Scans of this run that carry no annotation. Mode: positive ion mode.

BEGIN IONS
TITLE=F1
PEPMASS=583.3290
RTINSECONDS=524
165.0502 461
205.0543 487
230.9178 461
286.9110 538
305.2067 461
339.9094 512
351.1937 717
376.1140 538
382.9279 615
389.0551 691
496.6964 589
539.0043 999
END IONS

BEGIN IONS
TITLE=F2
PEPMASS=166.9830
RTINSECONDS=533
67.9419 116
77.0417 35
84.9595 999
84.9673 212
85.9291 40
85.9692 33
92.0500 38
95.0457 40
96.9967 96
107.0862 35
108.9639 33
122.1083 33
123.0453 35
125.0952 36
127.0606 38
141.0447 33
165.0760 36
END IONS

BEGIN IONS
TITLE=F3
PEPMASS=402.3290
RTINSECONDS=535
107.0751 65
171.0418 104
183.1169 81
195.9116 90
206.9523 51
216.1131 81
255.9942 73
262.8344 76
263.1177 56
280.7983 59
283.2099 121
283.2637 999
284.2660 258
285.7201 59
287.1601 56
301.1736 65
319.0100 115
326.9927 51
END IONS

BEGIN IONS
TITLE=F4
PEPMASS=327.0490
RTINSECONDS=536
77.0405 104
103.0239 66
138.9982 85
152.0575 327
152.0680 552
153.0733 402
154.0790 115
175.0173 79
183.1010 68
215.0337 999
216.0448 79
226.0716 57
226.8790 87
227.0746 66
228.0918 124
228.1010 65
229.1047 90
233.0316 102
233.0392 68
233.1021 66
233.9661 98
234.0364 174
245.0346 68
251.0456 631
251.0555 304
252.0463 57
252.0612 82
309.0706 178
END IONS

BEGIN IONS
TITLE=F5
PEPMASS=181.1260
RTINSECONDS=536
57.9316 44
57.9363 64
58.9287 48
80.0511 40
91.0555 40
93.0659 44
96.9692 88
97.9775 66
98.9373 44
98.9613 999
98.9695 127
99.9643 40
99.9795 151
123.9814 40
138.0030 40
152.0556 72
165.0695 42
166.0804 44
END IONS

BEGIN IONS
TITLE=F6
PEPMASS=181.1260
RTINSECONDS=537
69.0370 92
89.0276 121
96.9715 54
98.9638 999
99.9755 54
107.0905 51
121.0959 67
122.0928 54
139.9638 70
139.9817 51
END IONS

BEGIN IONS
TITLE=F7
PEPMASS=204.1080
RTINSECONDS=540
79.0562 146
107.0665 29
108.0744 25
108.0837 27
120.0779 28
124.9911 27
131.0843 36
134.0988 25
135.0806 31
146.0807 29
147.0723 59
147.8465 43
165.0195 27
172.0356 25
174.0953 447
188.1078 999
188.1482 28
188.8438 95
189.1150 807
189.1251 135
190.1137 73
190.1228 218
190.1330 69
201.7790 31
END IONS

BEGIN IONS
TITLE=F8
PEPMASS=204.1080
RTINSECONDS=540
99.9694 34
120.0795 63
121.0825 23
122.0977 23
123.0201 48
127.0611 31
130.0661 25
144.0513 35
144.0909 28
147.0740 38
147.0968 76
147.1116 31
158.0852 26
160.1093 23
161.0825 23
161.1266 24
174.0897 75
174.0970 25
175.1238 34
188.1035 554
188.1144 327
189.1138 999
189.7716 29
190.1216 90
190.1556 91
END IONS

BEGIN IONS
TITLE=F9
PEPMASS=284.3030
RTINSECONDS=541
60.0795 146
81.0708 138
81.1058 138
96.0866 153
98.9631 131
107.0877 153
121.0322 153
155.0346 131
213.0492 168
229.1640 175
243.1341 999
243.1455 360
END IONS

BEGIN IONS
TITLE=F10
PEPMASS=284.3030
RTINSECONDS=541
80.9522 644
107.0841 444
116.0590 777
116.0795 422
125.0698 555
135.1135 733
139.0778 466
151.0381 466
198.1042 466
200.1512 400
207.0504 599
238.1705 400
243.1285 999
244.1508 577
271.8153 799
END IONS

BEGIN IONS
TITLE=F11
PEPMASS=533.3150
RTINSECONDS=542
98.9844 999
155.0469 307
156.0616 14
211.1106 309
212.1088 36
213.1158 11
267.1742 74
267.1868 28
391.2996 19
END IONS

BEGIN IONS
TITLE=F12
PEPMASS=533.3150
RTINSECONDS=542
98.9855 999
155.0483 609
156.0502 25
206.1500 12
211.1111 260
212.1083 14
267.1753 93
268.1737 26
289.1616 12
371.9950 13
END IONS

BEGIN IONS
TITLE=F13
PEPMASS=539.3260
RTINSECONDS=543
112.9494 63
123.0378 60
123.9382 60
161.0581 66
209.1145 58
217.1080 110
217.1185 312
269.2216 71
272.1841 63
273.1747 714
273.1859 999
274.1848 81
274.2007 58
288.1657 47
321.2368 63
334.0500 47
349.1817 55
359.0706 84
366.9642 66
369.9170 55
415.8080 52
END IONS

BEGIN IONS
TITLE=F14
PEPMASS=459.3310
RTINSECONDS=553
98.9459 881
176.9615 529
189.0177 764
196.8701 793
251.0753 587
257.0841 558
293.9500 881
304.8777 529
305.1063 529
307.0380 852
331.0102 793
331.1220 617
344.1375 646
350.9920 705
378.9563 558
400.9492 617
403.2426 675
414.2346 646
419.1751 617
430.6837 999
437.7325 587
441.2432 734
END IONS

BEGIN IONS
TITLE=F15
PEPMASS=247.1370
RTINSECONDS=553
83.0611 97
107.0474 51
107.0917 97
113.9925 54
119.9623 54
124.0886 999
125.0925 102
153.0200 68
163.1211 51
165.1096 51
165.1301 290
165.8662 57
169.0959 62
175.0403 79
194.9957 51
201.9255 65
202.1319 54
218.1373 79
END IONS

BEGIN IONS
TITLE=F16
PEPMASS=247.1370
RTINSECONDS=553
80.9497 110
83.0567 60
83.0637 78
121.0980 60
124.0858 999
124.0941 588
125.0967 98
133.0583 54
137.0441 78
141.0090 54
148.0811 122
148.0889 118
149.0889 69
165.1225 101
166.0402 60
203.1212 69
END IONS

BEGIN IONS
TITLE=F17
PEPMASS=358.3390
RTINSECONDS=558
70.0635 56
85.0980 70
85.1044 67
88.0764 105
95.0856 91
106.0852 304
149.0232 62
157.1005 56
167.1697 65
169.1663 56
211.8505 67
220.9461 102
222.1004 70
230.9638 75
249.0459 83
257.1832 54
296.3366 65
314.2065 51
314.3417 81
340.3610 999
341.3465 51
341.3575 142
END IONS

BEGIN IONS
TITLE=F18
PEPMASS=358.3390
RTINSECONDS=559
86.0629 79
88.0709 174
106.0769 77
106.0854 572
106.0910 195
108.9855 105
165.1292 200
179.1035 70
215.0666 95
235.2449 76
271.1230 82
272.2366 89
297.3373 79
340.3643 999
341.3519 112
341.3637 305
341.3827 73
END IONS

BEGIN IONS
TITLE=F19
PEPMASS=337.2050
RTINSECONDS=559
71.0552 136
80.0271 98
100.0791 110
122.0354 151
122.0451 95
125.0211 122
125.0288 206
149.0559 201
163.0791 98
163.1083 151
165.0848 113
167.0851 136
193.0861 314
193.1240 113
207.0986 999
207.1123 610
209.1160 119
219.1505 101
221.1211 655
233.1568 127
235.1323 267
235.1754 154
236.1673 139
249.1572 108
263.1706 139
279.0994 142
319.2158 127
319.2325 225
END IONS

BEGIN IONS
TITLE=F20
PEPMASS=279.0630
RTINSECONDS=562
121.1083 11
171.0305 11
173.0518 42
173.0605 11
174.0595 12
201.0464 999
202.0500 111
END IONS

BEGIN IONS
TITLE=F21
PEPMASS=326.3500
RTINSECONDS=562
93.0748 166
98.9772 240
102.9449 277
117.9508 305
125.0436 185
130.8849 213
140.0703 342
152.0715 314
157.0142 194
181.0515 333
184.8881 231
195.1720 240
202.8601 314
203.0522 185
226.8776 185
233.0398 194
239.1332 176
281.1352 166
285.0990 999
286.1104 305
309.1900 231
END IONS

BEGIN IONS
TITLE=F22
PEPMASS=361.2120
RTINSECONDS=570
78.9952 812
95.0795 604
106.9768 375
129.0222 437
152.0026 375
187.0043 437
233.0377 437
234.8978 708
235.1591 375
236.1882 437
239.1408 645
275.1198 437
278.0471 520
321.2303 520
321.2504 999
END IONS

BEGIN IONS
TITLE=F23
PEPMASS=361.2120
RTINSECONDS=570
78.9897 345
117.0528 381
121.1039 600
167.1023 345
185.9490 454
239.1427 345
240.1003 327
249.1090 363
249.1203 400
263.1977 527
286.7082 363
319.0608 381
319.2314 345
320.2154 890
320.2310 545
321.1339 327
321.2422 999
345.0960 327
END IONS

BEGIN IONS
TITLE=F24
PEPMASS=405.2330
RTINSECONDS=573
107.9667 234
133.9847 604
199.0970 222
245.1120 247
270.1303 222
280.0055 284
293.1295 308
305.9049 999
323.0379 247
332.1180 222
335.1919 308
365.1303 222
END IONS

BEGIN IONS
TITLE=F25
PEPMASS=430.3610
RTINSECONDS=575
71.0890 28
80.9573 45
115.9714 16
146.1164 26
151.1118 24
161.0292 27
258.8241 20
259.0135 19
259.9352 29
311.2935 999
311.3063 315
312.2894 61
312.3014 220
313.2951 17
321.2477 18
361.1911 16
374.2851 20
END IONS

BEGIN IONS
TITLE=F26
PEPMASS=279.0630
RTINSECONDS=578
79.0526 14
95.0500 13
128.0609 12
149.0207 28
149.0319 14
154.0859 15
171.0373 14
173.0531 53
201.0461 999
202.0487 37
END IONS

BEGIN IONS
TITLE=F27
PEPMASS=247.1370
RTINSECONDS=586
95.0928 63
107.0604 47
107.0677 68
108.0950 63
117.0610 56
119.0642 58
124.0861 999
125.0940 54
148.0855 217
159.9949 56
165.1187 110
189.1125 49
229.1346 44
236.1269 47
END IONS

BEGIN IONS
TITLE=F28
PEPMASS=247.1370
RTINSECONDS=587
93.0703 52
107.0596 111
124.0863 999
124.9899 103
125.0871 130
135.1203 57
136.9330 49
148.0915 364
177.0867 49
201.0282 54
207.0263 54
211.1459 52
231.1302 52
247.1384 49
END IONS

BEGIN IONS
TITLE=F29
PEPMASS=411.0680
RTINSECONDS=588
107.0693 452
164.1042 999
202.9692 571
253.1117 428
256.8644 714
329.0145 452
337.3190 476
355.2033 428
369.0098 452
371.1489 666
END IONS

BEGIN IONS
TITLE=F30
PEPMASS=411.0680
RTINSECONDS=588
164.9362 500
184.0734 694
185.0320 555
221.0412 861
231.1002 500
233.0440 527
244.0099 777
273.9650 583
284.9764 833
353.2895 999
353.3445 527
366.0797 527
370.2482 999
394.2792 722
404.4009 583
END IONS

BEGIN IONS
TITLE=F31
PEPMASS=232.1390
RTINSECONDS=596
107.0578 53
119.0337 73
131.0427 46
132.0839 42
133.0843 46
146.0568 42
146.0707 57
147.0442 40
150.0733 40
160.0701 44
161.0839 999
191.1023 42
217.1611 40
218.1548 44
END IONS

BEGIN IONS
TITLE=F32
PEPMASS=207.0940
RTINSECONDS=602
83.0572 25
83.0630 64
84.0198 16
84.0401 15
84.9600 999
84.9661 354
91.0503 16
97.9512 20
98.9615 47
124.0886 104
124.9641 13
124.9722 54
124.9886 34
131.0396 16
148.0848 49
149.0228 20
149.0307 15
149.0685 20
149.0894 22
168.0824 24
192.0841 17
END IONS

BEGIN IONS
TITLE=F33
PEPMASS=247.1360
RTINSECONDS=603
83.0540 49
83.0608 57
107.0601 108
107.0674 92
124.0877 999
125.0947 75
132.0853 70
146.0733 49
148.0824 54
148.0936 65
149.0890 54
150.1017 49
157.0896 78
165.1168 62
201.0979 62
202.0473 59
207.0346 70
230.1406 75
END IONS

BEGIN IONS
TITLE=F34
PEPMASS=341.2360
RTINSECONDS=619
118.9910 182
121.0654 151
122.0346 126
138.0325 120
151.1117 132
164.9379 120
186.9930 138
207.0793 138
229.1228 138
239.0408 126
258.9152 151
259.0721 176
259.1187 170
267.1173 151
283.0753 126
298.2255 182
299.1731 120
301.0719 301
301.0827 999
END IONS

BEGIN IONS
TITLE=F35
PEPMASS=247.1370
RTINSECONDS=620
91.0523 174
95.0582 83
105.0695 60
106.0554 48
107.0593 53
121.0974 45
124.0862 999
125.0846 67
125.0920 124
137.9032 50
141.0149 101
148.0580 45
148.0865 275
159.1071 63
165.1192 53
198.1341 63
227.0374 45
229.1972 55
END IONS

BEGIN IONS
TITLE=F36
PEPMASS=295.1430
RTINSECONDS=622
72.0468 84
79.0509 102
91.0530 64
103.0527 54
103.0579 109
105.0662 209
105.0724 999
106.0786 69
116.0545 76
133.0079 61
133.0661 395
134.0716 324
135.0773 117
135.0868 145
137.0466 155
150.1086 61
154.1224 105
165.0385 255
165.0929 99
166.0380 59
166.0659 84
167.0521 97
171.0104 115
174.1067 64
201.0454 74
209.0935 59
254.2933 56
279.1493 112
END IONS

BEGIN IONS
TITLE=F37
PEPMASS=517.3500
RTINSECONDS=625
301.0789 856
303.1356 904
332.1502 856
343.2223 904
380.9184 999
END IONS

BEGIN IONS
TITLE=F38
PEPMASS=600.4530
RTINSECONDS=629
87.0460 92
89.0629 330
133.0854 999
133.0977 128
165.0502 52
177.1195 52
177.1277 74
178.1211 52
221.1426 333
309.2025 75
323.1501 60
327.2011 115
327.2787 52
327.3291 86
352.9115 298
371.1602 69
371.2231 52
371.2397 57
415.2443 141
415.2567 377
477.0326 52
477.1659 95
508.8596 52
514.1136 57
560.0164 57
561.0161 109
584.3727 54
END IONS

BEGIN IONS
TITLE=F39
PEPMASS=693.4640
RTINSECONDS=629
139.9151 888
140.0656 777
249.1050 888
251.0846 666
283.2825 666
362.2027 703
383.2222 703
428.7747 703
475.1337 666
524.9556 999
546.1741 740
603.0624 851
609.3146 740
635.4548 777
652.8126 740
END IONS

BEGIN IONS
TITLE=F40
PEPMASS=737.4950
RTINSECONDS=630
127.0698 25
274.1344 21
415.0490 22
469.0008 32
481.8618 25
567.6352 24
597.4822 22
601.0703 22
674.2151 20
694.4282 20
695.4521 22
701.3716 24
737.4971 999
END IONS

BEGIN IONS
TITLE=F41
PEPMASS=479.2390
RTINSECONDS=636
143.0484 41
156.0528 620
156.0640 227
157.0644 287
183.0805 114
184.0856 41
205.0376 142
205.1207 41
206.0425 114
233.0576 97
250.2363 64
253.2057 47
264.1533 45
301.1591 39
304.0966 39
317.1595 122
318.1651 999
319.1428 45
319.1620 39
358.2674 39
366.1392 87
367.1375 477
367.1523 209
368.1476 47
379.0893 80
389.2588 43
438.3473 39
479.2325 47
END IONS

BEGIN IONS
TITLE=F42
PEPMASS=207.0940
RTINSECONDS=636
57.9309 21
66.0413 31
83.0577 26
83.0628 40
84.0438 18
84.9606 999
98.9618 114
100.9620 32
106.9811 27
107.0448 22
107.0644 38
124.0828 88
124.0925 136
124.9651 129
125.0797 64
125.9674 19
134.0979 22
148.0878 159
149.0673 18
150.0889 72
165.1148 40
165.1294 20
166.0988 23
180.0792 25
205.0768 24
END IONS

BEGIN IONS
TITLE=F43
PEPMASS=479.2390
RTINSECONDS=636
80.9482 42
133.9905 100
156.0535 729
157.0544 37
157.0631 147
157.0786 48
158.9622 39
181.0137 44
183.0846 118
185.0807 40
189.1367 75
191.0655 50
205.0299 87
251.0745 64
278.9471 77
301.1647 64
307.2254 39
316.7855 48
317.1516 158
318.1685 999
319.1688 231
319.1823 132
324.0108 46
367.1346 327
367.1477 240
368.1466 120
392.2478 64
415.8234 39
END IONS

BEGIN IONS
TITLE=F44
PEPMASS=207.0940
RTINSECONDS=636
83.0509 31
83.0621 53
83.0667 52
84.9604 999
84.9665 208
92.0522 32
97.9502 46
98.9610 198
98.9676 51
103.0531 29
107.0524 29
121.0597 26
122.0704 29
124.0817 80
124.0904 44
124.9699 64
124.9916 24
148.0773 31
148.0876 125
165.1171 46
END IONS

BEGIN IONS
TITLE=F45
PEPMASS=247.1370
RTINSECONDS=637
83.0602 34
100.9520 31
107.0729 84
111.0765 32
124.0826 323
124.0910 999
125.0871 61
136.9362 34
137.9797 31
141.0148 31
148.0886 164
165.0779 32
165.1092 99
165.1211 34
229.1600 40
END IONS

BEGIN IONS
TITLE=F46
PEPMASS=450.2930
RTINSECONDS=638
88.0779 46
114.8999 83
124.9926 56
132.0462 40
180.9732 44
193.1186 75
229.0417 69
239.0732 48
264.9866 44
265.1519 79
283.0809 42
301.2923 38
317.0269 46
341.2405 38
351.2161 48
360.3267 999
361.3191 184
363.2550 90
369.2072 81
391.8569 98
404.3100 50
405.3039 98
410.2221 52
END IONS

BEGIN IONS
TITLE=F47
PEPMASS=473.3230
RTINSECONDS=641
152.1322 714
171.0095 469
184.8960 714
207.0728 448
240.1443 611
255.8464 408
303.1140 448
303.1555 999
315.1664 672
323.2493 367
328.8347 530
385.2710 611
388.0596 387
405.2143 469
433.4394 387
END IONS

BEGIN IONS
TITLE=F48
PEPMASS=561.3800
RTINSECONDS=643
203.0321 308
382.2029 196
408.0457 262
426.6958 196
456.0710 206
520.0154 168
550.6242 187
561.3824 999
END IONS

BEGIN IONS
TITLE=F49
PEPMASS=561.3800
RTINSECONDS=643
114.1290 999
125.1087 500
194.9754 699
207.1014 500
221.1124 450
228.0230 450
283.8394 525
366.7560 450
366.9567 774
384.1192 500
398.1135 500
400.7252 624
430.2259 500
468.1811 525
475.3062 450
475.9628 600
479.0407 475
END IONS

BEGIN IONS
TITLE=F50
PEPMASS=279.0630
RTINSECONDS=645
173.0561 57
201.0472 999
202.0482 101
202.0601 25
END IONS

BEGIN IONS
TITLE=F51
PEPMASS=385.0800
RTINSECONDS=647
80.9518 410
110.0344 210
135.1226 230
153.0260 230
179.0616 180
191.1201 210
212.1543 250
215.0875 180
233.1263 180
256.2801 999
257.0973 270
273.0425 370
344.1321 200
345.2515 200
364.9608 390
367.2694 290
END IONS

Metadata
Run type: blank
Title: CoverCrop RootExudates LCMS/MS DDA
Tags: cover crops
MassIVE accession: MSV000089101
